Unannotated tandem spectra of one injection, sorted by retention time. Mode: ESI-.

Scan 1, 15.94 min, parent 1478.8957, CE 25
152.995 / 32; 253.219 / 100; 281.251 / 45; 301.947 / 62; 378.309 / 27; 389.213 / 33; 656.729 / 24; 658.193 / 24; 791.280 / 34

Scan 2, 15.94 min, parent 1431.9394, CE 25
105.922 / 39; 166.898 / 41; 253.219 / 100; 279.235 / 55; 301.898 / 87; 763.352 / 44; 773.352 / 42; 1431.928 / 57

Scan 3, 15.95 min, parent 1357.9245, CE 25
82.109 / 28; 116.849 / 33; 152.996 / 53; 253.218 / 94; 267.234 / 37; 301.900 / 100; 447.727 / 36; 523.911 / 29; 594.117 / 31; 1233.392 / 31

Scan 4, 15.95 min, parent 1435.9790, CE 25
78.958 / 30; 152.995 / 61; 214.907 / 22; 253.218 / 68; 267.234 / 31; 279.235 / 100; 281.249 / 23; 305.249 / 16; 415.229 / 39; 1367.893 / 20

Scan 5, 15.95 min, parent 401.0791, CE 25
76.904 / 18; 112.985 / 53; 217.838 / 18; 260.904 / 19; 313.101 / 56; 331.110 / 100; 357.090 / 51

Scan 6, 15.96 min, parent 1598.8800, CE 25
116.374 / 42; 130.959 / 40; 215.605 / 100; 253.217 / 65; 323.342 / 46; 449.582 / 38; 449.662 / 52; 496.539 / 49; 1311.653 / 54

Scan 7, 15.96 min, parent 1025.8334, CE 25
138.956 / 17; 168.044 / 31; 215.144 / 36; 295.267 / 23; 479.545 / 20; 563.395 / 20; 669.533 / 28; 770.677 / 17; 777.668 / 19; 965.810 / 100

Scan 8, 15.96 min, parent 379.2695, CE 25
81.879 / 4; 122.163 / 4; 146.961 / 5; 174.956 / 100; 194.173 / 4; 242.943 / 18; 301.897 / 7; 311.171 / 11; 321.871 / 5

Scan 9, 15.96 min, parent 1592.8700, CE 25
143.932 / 46; 158.758 / 50; 183.894 / 41; 215.162 / 100; 274.624 / 44; 277.499 / 49; 620.020 / 46; 730.847 / 55

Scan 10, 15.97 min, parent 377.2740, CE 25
104.953 / 100; 120.544 / 70; 120.732 / 76; 153.443 / 67; 155.190 / 86; 213.866 / 89; 300.534 / 73; 375.475 / 92

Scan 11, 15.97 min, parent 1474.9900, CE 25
78.958 / 53; 152.996 / 80; 217.147 / 30; 253.218 / 50; 279.236 / 100; 280.236 / 25; 281.250 / 40; 415.227 / 25; 793.924 / 25; 1474.983 / 38

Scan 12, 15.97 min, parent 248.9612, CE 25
112.985 / 100; 180.911 / 2; 180.973 / 3

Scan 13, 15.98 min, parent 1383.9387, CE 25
78.958 / 35; 152.996 / 45; 230.152 / 16; 253.218 / 100; 267.232 / 26; 279.234 / 25; 379.273 / 16; 389.211 / 29; 756.502 / 17; 1009.045 / 17

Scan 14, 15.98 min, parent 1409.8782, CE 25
78.958 / 27; 152.995 / 54; 168.118 / 7; 253.218 / 100; 262.061 / 8; 267.234 / 34; 279.235 / 55; 281.249 / 20; 389.213 / 26; 415.229 / 11

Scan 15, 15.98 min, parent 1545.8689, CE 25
102.925 / 84; 116.404 / 87; 118.573 / 81; 185.010 / 85; 253.218 / 99; 445.145 / 90; 616.066 / 95; 632.420 / 88; 1368.381 / 91; 1384.490 / 100

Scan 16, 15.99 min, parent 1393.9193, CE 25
78.958 / 6; 152.995 / 23; 227.202 / 4; 253.218 / 100; 279.235 / 6; 281.250 / 30; 389.212 / 22; 801.412 / 17; 829.441 / 17; 1393.920 / 42

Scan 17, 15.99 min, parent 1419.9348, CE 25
78.958 / 11; 152.995 / 29; 253.218 / 100; 279.234 / 52; 281.250 / 39; 389.211 / 20; 415.227 / 12; 827.430 / 14; 829.445 / 15; 1419.936 / 48

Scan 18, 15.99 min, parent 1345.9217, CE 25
78.958 / 31; 152.995 / 47; 227.202 / 29; 253.218 / 100; 255.234 / 14; 281.249 / 30; 389.211 / 36; 407.222 / 13; 617.418 / 13; 1345.917 / 13

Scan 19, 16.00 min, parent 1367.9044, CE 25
152.996 / 34; 196.136 / 15; 198.102 / 17; 216.805 / 22; 227.202 / 32; 253.218 / 100; 255.234 / 17; 281.250 / 30; 389.212 / 21; 1367.894 / 60

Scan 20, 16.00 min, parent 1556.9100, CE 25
76.786 / 35; 253.218 / 100; 253.479 / 38; 279.232 / 77; 279.739 / 34; 585.269 / 34; 599.582 / 37; 906.581 / 43; 1170.485 / 36; 1420.934 / 71

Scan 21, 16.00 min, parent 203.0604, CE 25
99.925 / 4; 114.938 / 12; 115.920 / 5; 118.966 / 8; 158.893 / 5; 158.997 / 5; 160.892 / 12; 161.013 / 100; 201.046 / 3; 203.060 / 26

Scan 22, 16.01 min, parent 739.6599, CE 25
77.068 / 66; 217.290 / 100; 266.382 / 66; 321.603 / 74; 559.946 / 71; 633.795 / 84

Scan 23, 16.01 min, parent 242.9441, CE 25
146.961 / 27; 174.956 / 100

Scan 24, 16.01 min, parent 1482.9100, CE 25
216.095 / 46; 253.219 / 56; 344.948 / 70; 410.487 / 38; 436.997 / 100; 574.671 / 38; 582.733 / 42; 589.198 / 41; 716.302 / 34; 1482.898 / 55

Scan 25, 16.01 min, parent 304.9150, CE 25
131.740 / 3; 139.558 / 3; 146.961 / 17; 174.956 / 100; 217.462 / 6

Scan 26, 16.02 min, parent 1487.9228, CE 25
78.958 / 11; 152.995 / 26; 253.218 / 100; 279.234 / 56; 281.249 / 49; 389.212 / 16; 415.228 / 11; 827.428 / 15; 829.443 / 18; 1419.935 / 65

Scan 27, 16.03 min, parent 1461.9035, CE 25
152.996 / 32; 227.203 / 11; 253.218 / 100; 279.234 / 20; 281.250 / 32; 389.213 / 26; 675.354 / 11; 801.419 / 14; 1393.912 / 50; 1419.719 / 11

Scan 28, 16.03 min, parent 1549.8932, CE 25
83.441 / 59; 190.724 / 56; 263.954 / 53; 385.374 / 54; 412.936 / 100; 418.990 / 66; 463.958 / 56; 496.060 / 51; 566.616 / 60; 1138.699 / 57

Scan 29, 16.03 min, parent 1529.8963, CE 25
79.642 / 39; 149.980 / 45; 216.289 / 82; 253.218 / 95; 430.412 / 47; 505.088 / 51; 547.586 / 40; 1393.907 / 100

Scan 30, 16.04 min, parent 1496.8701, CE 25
92.939 / 50; 193.822 / 49; 253.219 / 89; 279.233 / 100; 301.903 / 84; 400.897 / 60; 622.022 / 63

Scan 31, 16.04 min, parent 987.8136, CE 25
158.064 / 85; 180.938 / 65; 313.361 / 84; 401.964 / 66; 927.810 / 100

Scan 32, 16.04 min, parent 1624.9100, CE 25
195.771 / 82; 211.508 / 78; 214.401 / 74; 437.055 / 100

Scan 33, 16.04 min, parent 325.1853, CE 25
189.008 / 5; 195.867 / 2; 325.185 / 100

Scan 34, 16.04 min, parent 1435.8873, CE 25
78.958 / 26; 152.995 / 43; 253.218 / 100; 254.805 / 11; 267.234 / 29; 279.234 / 76; 281.250 / 37; 389.211 / 18; 415.230 / 12; 688.238 / 11

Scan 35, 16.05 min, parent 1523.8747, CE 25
84.674 / 44; 90.126 / 49; 152.995 / 46; 213.640 / 50; 215.214 / 100; 334.193 / 50; 572.106 / 52; 586.672 / 59; 686.246 / 52; 970.985 / 67

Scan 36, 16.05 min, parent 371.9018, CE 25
138.057 / 44; 235.926 / 90; 301.946 / 100; 328.055 / 41

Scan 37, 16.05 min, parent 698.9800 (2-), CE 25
94.838 / 17; 146.668 / 18; 152.995 / 34; 253.219 / 100; 254.222 / 20; 279.233 / 33; 281.249 / 49; 282.256 / 19; 389.210 / 20; 726.767 / 18

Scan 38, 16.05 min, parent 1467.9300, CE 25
82.960 / 98; 137.005 / 71; 250.006 / 75; 487.857 / 95; 772.276 / 91; 1029.435 / 100; 1339.312 / 90

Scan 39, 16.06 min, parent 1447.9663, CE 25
78.958 / 46; 152.995 / 81; 253.218 / 100; 279.234 / 97; 281.250 / 59; 303.233 / 21; 389.212 / 27; 415.228 / 28; 417.243 / 17; 1447.964 / 30

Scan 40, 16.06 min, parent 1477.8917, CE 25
152.995 / 46; 216.010 / 40; 253.218 / 100; 279.234 / 65; 281.248 / 42; 351.427 / 32; 660.472 / 34; 826.748 / 31; 985.238 / 31; 1031.109 / 30

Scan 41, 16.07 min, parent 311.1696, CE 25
146.961 / 9; 174.956 / 100; 197.060 / 2; 223.039 / 12; 241.052 / 9; 241.076 / 2; 242.945 / 4; 267.031 / 9; 285.735 / 2; 311.169 / 59

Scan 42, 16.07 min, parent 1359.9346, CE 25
78.958 / 25; 152.995 / 47; 193.864 / 18; 253.218 / 100; 281.250 / 28; 389.212 / 24; 513.777 / 15

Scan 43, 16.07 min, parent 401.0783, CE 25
112.985 / 21; 313.100 / 55; 331.110 / 100; 357.091 / 82

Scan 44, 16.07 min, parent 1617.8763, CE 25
125.795 / 88; 142.644 / 74; 183.723 / 76; 192.904 / 75; 217.856 / 99; 356.000 / 90; 486.498 / 99; 680.724 / 83; 958.247 / 96; 1259.822 / 100

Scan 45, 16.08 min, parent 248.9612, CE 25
112.985 / 100; 180.972 / 2

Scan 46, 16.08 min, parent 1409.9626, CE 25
78.958 / 42; 152.996 / 51; 179.967 / 25; 253.219 / 100; 279.234 / 29; 281.250 / 35; 301.952 / 61; 389.211 / 28; 729.279 / 30; 1135.221 / 35

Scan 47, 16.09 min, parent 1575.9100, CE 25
82.226 / 49; 103.524 / 51; 129.389 / 45; 168.006 / 46; 170.107 / 57; 215.154 / 100; 215.174 / 63; 344.950 / 74; 1294.316 / 55; 1570.866 / 62

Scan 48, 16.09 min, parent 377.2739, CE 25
210.099 / 85; 234.556 / 84; 315.787 / 100

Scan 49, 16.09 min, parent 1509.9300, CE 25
75.718 / 73; 78.837 / 80; 104.028 / 73; 104.081 / 95; 194.822 / 88; 207.910 / 80; 457.482 / 83; 519.282 / 79; 1099.877 / 85; 1135.600 / 100

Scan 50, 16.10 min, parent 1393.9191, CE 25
78.958 / 5; 152.995 / 25; 253.218 / 100; 279.235 / 10; 281.250 / 27; 389.212 / 18; 417.240 / 6; 801.412 / 20; 829.442 / 16; 1393.916 / 52

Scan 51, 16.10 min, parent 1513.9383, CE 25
78.958 / 13; 152.995 / 40; 253.218 / 59; 279.234 / 100; 281.250 / 39; 415.228 / 21; 827.419 / 17; 829.441 / 13; 855.451 / 11; 1445.951 / 59

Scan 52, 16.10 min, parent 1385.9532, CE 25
78.958 / 20; 152.995 / 57; 253.218 / 100; 267.234 / 41; 279.234 / 14; 281.250 / 34; 301.899 / 13; 389.208 / 34; 671.470 / 17; 1385.939 / 15

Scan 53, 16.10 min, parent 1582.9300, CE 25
155.064 / 32; 253.217 / 80; 279.235 / 61; 280.239 / 37; 281.252 / 41; 301.947 / 100; 343.538 / 35; 526.766 / 32; 686.847 / 45; 1446.946 / 62

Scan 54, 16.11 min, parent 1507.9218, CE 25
144.056 / 40; 148.931 / 40; 183.593 / 42; 215.611 / 91; 326.938 / 61; 344.945 / 67; 407.000 / 42; 436.994 / 100; 495.884 / 39; 1365.311 / 40

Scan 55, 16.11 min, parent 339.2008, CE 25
126.973 / 4; 252.915 / 3; 272.216 / 3; 339.201 / 100

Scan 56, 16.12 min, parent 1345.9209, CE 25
78.958 / 35; 152.996 / 53; 227.202 / 40; 253.219 / 100; 281.252 / 24; 389.210 / 54; 407.221 / 18; 1038.331 / 13; 1336.916 / 17; 1345.919 / 16

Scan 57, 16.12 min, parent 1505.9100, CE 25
79.952 / 46; 82.598 / 47; 253.219 / 100; 279.235 / 84; 281.248 / 48; 1096.921 / 58

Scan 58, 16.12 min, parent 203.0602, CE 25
114.938 / 12; 115.920 / 4; 116.929 / 4; 118.966 / 8; 156.999 / 4; 158.997 / 4; 160.893 / 14; 161.013 / 100; 201.044 / 4; 203.060 / 29

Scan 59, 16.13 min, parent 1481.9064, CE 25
125.031 / 39; 292.914 / 41; 301.904 / 100; 436.995 / 84; 553.216 / 44; 889.388 / 58; 1291.077 / 48

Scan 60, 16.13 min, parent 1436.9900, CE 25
78.958 / 46; 152.995 / 93; 253.218 / 100; 267.235 / 42; 279.233 / 45; 281.250 / 62; 282.253 / 28; 357.765 / 26; 389.212 / 26; 1436.974 / 25

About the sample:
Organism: Homo sapiens
Mass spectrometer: ABI Sciex 6600 TripleTOF
This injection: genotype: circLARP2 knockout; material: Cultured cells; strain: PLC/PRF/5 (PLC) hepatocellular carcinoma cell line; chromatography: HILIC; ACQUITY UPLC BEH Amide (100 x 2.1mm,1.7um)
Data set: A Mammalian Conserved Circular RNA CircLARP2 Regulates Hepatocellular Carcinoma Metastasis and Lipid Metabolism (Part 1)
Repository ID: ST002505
